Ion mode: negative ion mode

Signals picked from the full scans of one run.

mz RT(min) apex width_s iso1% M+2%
607.690 17.83 1.2e2 4 - -
991.451 17.83 1.1e2 2 - -
508.725 17.83 1.1e2 3 - -
375.794 17.83 1.1e2 3 - -
180.902 17.83 2.1e2 4 - -
421.794 17.83 1.7e2 3 - -
521.723 17.83 1.1e2 3 - -
424.781 17.83 9.8e1 4 - -
162.935 17.83 9.4e1 4 - -
605.672 17.83 9.2e1 4 - -
102.949 17.84 3.4e2 4 - -
615.705 17.84 2.4e2 3 - -
654.657 17.84 2.4e2 3 - -
307.857 17.84 2.3e2 3 - -
420.789 17.84 2.1e2 4 - -
570.709 17.84 2.0e2 3 - -
218.871 17.84 1.9e2 5 - -
541.713 17.84 1.8e2 4 - -
566.716 17.84 1.5e2 3 - -
174.881 17.84 1.4e2 4 - -
761.596 17.84 1.3e2 7 - -
263.869 17.85 2.1e2 3 - -
217.865 17.85 1.6e2 3 - -
173.873 17.85 1.4e2 3 - -
453.782 17.85 1.3e2 3 - -
525.713 17.85 9.7e1 3 - -
136.912 17.86 1.1e2 4 - -
297.830 17.87 1.1e2 9 - -
127.875 17.88 1.8e2 5 - -
162.840 17.89 6.6e2 3 - -
125.876 17.89 2.1e2 4 - -
126.884 17.89 1.5e2 4 - -
128.881 17.89 1.0e2 4 - -
141.870 17.89 1.4e2 2 - -
176.842 17.89 1.1e2 3 - -
178.839 17.89 9.7e1 2 - -
127.872 17.90 1.2e2 5 - -
143.869 17.90 9.6e1 3 - -
207.838 17.91 7.9e1 5 - -
560.682 17.92 9.8e1 3 - -
116.930 17.92 7.8e1 5 - -
654.642 17.92 7.8e1 5 - -
469.779 17.94 8.9e1 5 - -
146.940 17.95 1.8e2 15 - -
615.709 17.95 9.5e1 14 - -
217.864 17.96 1.3e2 15 - -
352.854 17.96 1.1e2 12 - -
190.931 17.97 2.4e2 15 - -
262.861 17.97 1.5e2 14 - -
307.857 17.98 1.8e2 14 - -
263.869 17.98 1.7e2 18 - -
173.874 17.98 1.2e2 21 - -
453.788 17.98 1.1e2 7 - -
102.950 17.99 2.2e2 16 - -
570.711 17.99 1.5e2 14 - -
716.631 17.99 7.7e1 11 - -
716.641 18.00 8.8e1 8 - -
469.782 18.00 8.5e1 10 - -
334.798 18.02 7.7e1 5 - -
